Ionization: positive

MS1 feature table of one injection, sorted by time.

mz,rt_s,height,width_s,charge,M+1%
153.002,1073,5.8e1,4,-,-
421.789,1073,3.6e1,4,-,-
298.884,1074,5.5e1,4,-,-
109.021,1074,5.3e1,10,-,-
117.938,1074,3.8e1,8,-,-
404.795,1074,5.9e1,7,-,-
138.999,1074,5.8e1,10,-,-
102.016,1074,5.7e1,21,-,-
371.792,1074,4.6e1,4,-,-
312.883,1074,4.3e1,7,-,-
129.960,1074,4.3e1,11,-,-
242.890,1074,4.1e1,8,-,-
416.781,1074,3.3e1,9,-,-
169.980,1075,9.7e1,16,-,-
256.873,1075,9.6e1,4,-,-
247.943,1075,8.4e1,10,-,-
112.963,1075,5.9e1,17,-,-
359.806,1075,3.2e1,2,-,-
107.961,1075,3.0e1,10,-,-
254.861,1075,7.8e1,12,-,-
305.883,1075,5.8e1,3,-,-
127.969,1075,3.6e1,8,-,-
152.955,1075,3.6e1,9,-,-
297.880,1076,1.4e2,10,-,-
147.971,1076,1.3e2,13,-,-
304.890,1076,1.2e2,10,-,-
300.897,1076,9.4e1,7,-,-
180.989,1076,6.2e1,11,-,-
125.960,1076,4.2e1,4,-,-
512.812,1076,4.1e1,10,-,-
156.971,1076,8.4e1,4,-,-
453.773,1076,7.8e1,6,-,-
136.463,1076,3.3e1,14,-,-
138.995,1077,5.8e1,7,-,-
285.892,1078,8.3e1,7,-,-
144.985,1078,7.2e1,10,-,-
597.626,1078,3.9e1,8,-,-
131.975,1078,3.4e1,7,-,-
152.997,1078,4.9e1,6,-,-
364.788,1078,3.2e1,10,-,-
409.780,1079,3.5e1,7,-,-
114.968,1079,1.5e2,20,-,-
259.888,1079,1.2e2,15,-,-
171.994,1079,9.4e1,8,-,-
453.784,1079,5.0e1,4,-,-
494.794,1079,4.8e1,5,-,-
361.792,1079,4.1e1,11,-,-
363.785,1080,1.5e2,14,-,-
480.711,1080,8.8e1,13,-,-
276.895,1080,6.2e1,7,-,-
140.961,1080,6.1e1,12,-,-
509.705,1080,5.1e1,9,-,-
256.878,1080,7.9e1,5,-,-
263.868,1080,6.7e1,10,-,-
247.862,1080,3.7e1,3,-,-
276.897,1081,6.7e1,5,-,-
165.988,1081,3.6e1,6,-,-
247.945,1081,6.8e1,9,-,-
289.887,1081,3.7e1,5,-,-
318.791,1082,6.7e1,10,-,-
143.962,1083,8.4e1,16,-,-
140.960,1083,5.4e1,9,-,-
125.961,1083,3.4e1,7,-,-
115.967,1083,7.5e1,8,-,-
299.891,1084,5.5e1,4,-,-
305.889,1085,3.5e1,3,-,-
288.892,1085,4.3e1,5,-,-
453.774,1085,3.4e1,3,-,-
276.894,1086,5.1e1,8,-,-
169.978,1088,3.8e1,5,-,-
156.970,1088,4.4e1,7,-,-
112.959,1088,3.7e1,3,-,-
263.862,1089,4.1e1,5,-,-
114.970,1096,5.5e1,5,-,-
112.962,1096,3.0e1,8,-,-
130.009,1096,3.1e1,15,1,10
145.932,1097,4.0e1,9,-,-
182.978,1101,8.2e1,4,-,-
143.959,1101,5.4e1,3,-,-
114.968,1102,4.5e1,10,-,-
139.965,1103,5.0e1,7,-,-
128.951,1104,6.6e1,11,-,-
363.783,1104,3.0e1,8,-,-
143.962,1108,6.0e1,46,-,-
182.984,1109,3.6e1,5,-,-
154.973,1112,3.2e1,10,-,-
142.963,1112,5.4e1,14,-,-
145.956,1114,3.3e1,7,-,-
146.938,1115,4.3e1,14,-,-
139.964,1115,3.4e1,4,-,-
145.929,1118,4.2e1,5,-,-
159.967,1118,3.6e1,4,-,-
246.862,1119,4.8e1,13,-,-
139.967,1119,3.9e1,6,-,-
139.964,1121,3.1e1,3,-,-
100.933,1122,3.1e1,19,-,-
139.970,1124,4.2e1,8,-,-
146.938,1125,5.4e1,10,-,-
128.954,1125,4.2e1,3,-,-
146.940,1127,6.1e1,36,-,-
142.964,1129,3.1e1,11,-,-
159.968,1129,3.1e1,9,-,-
100.934,1131,3.4e1,13,-,-
163.943,1132,3.1e1,9,-,-
145.953,1133,3.1e1,8,-,-
117.936,1135,5.9e1,41,-,-
145.931,1136,4.8e1,6,-,-
145.933,1138,5.8e1,6,-,-
106.992,1138,3.5e1,31,-,-
139.967,1138,3.1e1,8,-,-
186.960,1143,3.1e1,8,-,-
163.940,1148,3.3e1,3,-,-
143.963,1149,4.7e1,6,-,-
146.937,1151,4.7e1,3,-,-
128.952,1153,4.7e1,29,-,-
186.957,1156,4.1e1,16,-,-
145.933,1157,6.0e1,21,-,-
106.994,1160,3.2e1,19,-,-
